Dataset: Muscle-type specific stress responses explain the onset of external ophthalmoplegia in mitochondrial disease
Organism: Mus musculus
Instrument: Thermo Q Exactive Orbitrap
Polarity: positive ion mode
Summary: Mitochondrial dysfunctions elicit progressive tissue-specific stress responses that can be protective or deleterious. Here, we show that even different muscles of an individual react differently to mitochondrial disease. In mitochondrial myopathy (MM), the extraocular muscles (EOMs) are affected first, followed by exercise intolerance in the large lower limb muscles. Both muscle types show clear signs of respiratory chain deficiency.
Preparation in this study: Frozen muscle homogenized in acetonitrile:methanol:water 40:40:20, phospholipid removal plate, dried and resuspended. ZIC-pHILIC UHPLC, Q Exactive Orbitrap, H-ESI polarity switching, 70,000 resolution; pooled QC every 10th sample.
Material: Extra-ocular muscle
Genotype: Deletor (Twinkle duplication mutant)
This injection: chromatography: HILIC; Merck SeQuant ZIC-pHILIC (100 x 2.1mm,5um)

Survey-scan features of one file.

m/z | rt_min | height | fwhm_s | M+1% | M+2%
416.185 | 8.38 | 4.4e5 | 16 | - | -
205.108 | 8.38 | 1.3e5 | 8 | - | -
160.076 | 8.38 | 1.2e5 | 19 | - | -
248.095 | 8.38 | 1.0e5 | 18 | - | -
155.107 | 8.38 | 8.1e4 | 17 | - | -
295.129 | 8.40 | 3.5e5 | 16 | - | -
205.118 | 8.40 | 3.0e5 | 15 | - | -
132.081 | 8.40 | 2.7e5 | 16 | - | -
284.134 | 8.40 | 1.6e5 | 23 | - | -
409.187 | 8.40 | 1.4e5 | 12 | - | -
143.073 | 8.40 | 1.3e5 | 21 | - | -
391.284 | 8.42 | 1.5e5 | 9 | - | -
148.061 | 8.42 | 1.5e5 | 7 | - | -
138.098 | 8.42 | 1.3e5 | 11 | - | -
206.095 | 8.42 | 1.0e5 | 11 | - | -
300.201 | 8.42 | 8.7e4 | 13 | - | -
153.041 | 8.44 | 1.1e6 | 16 | 8 | -
177.087 | 8.44 | 5.0e5 | 35 | - | -
138.061 | 8.44 | 4.5e5 | 7 | - | -
58.065 | 8.44 | 4.4e5 | 9 | - | -
155.010 | 8.44 | 4.2e5 | 18 | - | -
140.059 | 8.44 | 2.6e5 | 7 | - | -
138.012 | 8.44 | 1.2e5 | 12 | - | -
180.159 | 8.44 | 1.1e5 | 17 | - | -
417.188 | 8.44 | 1.1e5 | 8 | - | -
275.160 | 8.46 | 1.6e6 | 15 | 15 | -
212.084 | 8.46 | 2.2e5 | 50 | - | -
308.047 | 8.46 | 2.2e5 | 34 | - | -
332.096 | 8.46 | 1.1e5 | 9 | - | -
170.081 | 8.46 | 1.1e5 | 9 | - | -
147.063 | 8.46 | 1.1e5 | 19 | - | -
141.091 | 8.46 | 1.0e5 | 53 | - | -
342.202 | 8.46 | 9.8e4 | 42 | - | -
169.122 | 8.46 | 9.1e4 | 51 | - | -
408.209 | 8.46 | 8.8e4 | 40 | - | -
218.175 | 8.46 | 8.5e4 | 13 | - | -
127.050 | 8.48 | 6.3e5 | 19 | - | -
60.058 | 8.48 | 3.1e5 | 9 | - | -
225.116 | 8.48 | 1.5e5 | 22 | - | -
172.169 | 8.48 | 9.0e4 | 8 | - | -
186.222 | 8.48 | 9.0e4 | 32 | - | -
112.050 | 8.50 | 3.7e5 | 6 | - | -
173.092 | 8.52 | 1.0e6 | 22 | 10 | -
198.043 | 8.52 | 6.3e5 | 28 | - | -
445.167 | 8.52 | 8.2e4 | 14 | - | -
245.161 | 8.54 | 2.1e5 | 20 | - | -
286.114 | 8.54 | 1.2e5 | 23 | - | -
172.037 | 8.54 | 1.1e5 | 16 | - | -
306.181 | 8.54 | 8.2e4 | 34 | - | -
224.113 | 8.56 | 1.8e6 | 20 | - | -
307.044 | 8.56 | 1.7e6 | 37 | - | -
631.122 | 8.56 | 2.2e5 | 13 | - | -
201.087 | 8.56 | 1.2e5 | 19 | - | -
219.117 | 8.56 | 9.4e4 | 30 | - | -
486.194 | 8.56 | 8.8e4 | 18 | - | -
304.115 | 8.56 | 8.3e4 | 6 | - | -
292.175 | 8.58 | 2.9e5 | 16 | - | -
130.061 | 8.58 | 1.5e5 | 14 | - | -
143.107 | 8.58 | 1.0e5 | 51 | - | -
374.086 | 8.58 | 1.0e5 | 21 | - | -
400.244 | 8.58 | 9.0e4 | 47 | - | -
112.050 | 8.59 | 1.6e6 | 6 | - | -
220.118 | 8.59 | 2.7e5 | 14 | - | -
200.103 | 8.59 | 1.4e5 | 22 | - | -
229.166 | 8.59 | 1.1e5 | 6 | - | -
236.149 | 8.61 | 1.2e5 | 23 | - | -
218.114 | 8.63 | 8.2e5 | 29 | - | -
193.097 | 8.63 | 2.5e5 | 18 | - | -
171.102 | 8.63 | 1.2e5 | 14 | - | -
512.173 | 8.65 | 1.6e6 | 16 | 21 | 4
236.164 | 8.65 | 3.1e5 | 23 | - | -
239.139 | 8.67 | 1.6e6 | 81 | - | -
60.058 | 8.67 | 3.2e5 | 8 | - | -
193.134 | 8.67 | 2.2e5 | 58 | - | -
348.170 | 8.67 | 1.0e5 | 20 | - | -
213.112 | 8.67 | 9.4e4 | 27 | - | -
177.112 | 8.67 | 8.1e4 | 23 | - | -
229.143 | 8.69 | 1.4e5 | 30 | - | -
313.176 | 8.69 | 1.4e5 | 40 | - | -
176.071 | 8.69 | 1.4e5 | 20 | - | -
235.154 | 8.69 | 1.0e5 | 63 | - | -
534.155 | 8.69 | 8.3e4 | 8 | - | -
114.066 | 8.71 | 1.3e6 | 9 | - | -
455.180 | 8.71 | 7.4e5 | 22 | - | -
338.341 | 8.71 | 2.2e5 | 60 | - | -
245.090 | 8.71 | 1.8e5 | 13 | - | -
302.146 | 8.71 | 1.5e5 | 16 | - | -
487.192 | 8.71 | 1.2e5 | 9 | - | -
260.149 | 8.71 | 9.1e4 | 27 | - | -
197.117 | 8.71 | 8.3e4 | 22 | - | -
189.112 | 8.71 | 8.3e4 | 20 | - | -
215.128 | 8.73 | 1.9e5 | 9 | - | -
148.097 | 8.75 | 1.7e6 | 41 | - | -
82.053 | 8.75 | 1.3e6 | 30 | - | -
105.074 | 8.75 | 9.8e5 | 7 | 11 | -
140.143 | 8.75 | 6.4e5 | 9 | - | -
174.149 | 8.75 | 5.8e5 | 26 | 14 | -
136.022 | 8.75 | 5.5e5 | 201 | - | -
104.067 | 8.75 | 1.6e5 | 8 | - | -
509.159 | 8.75 | 1.0e5 | 9 | - | -
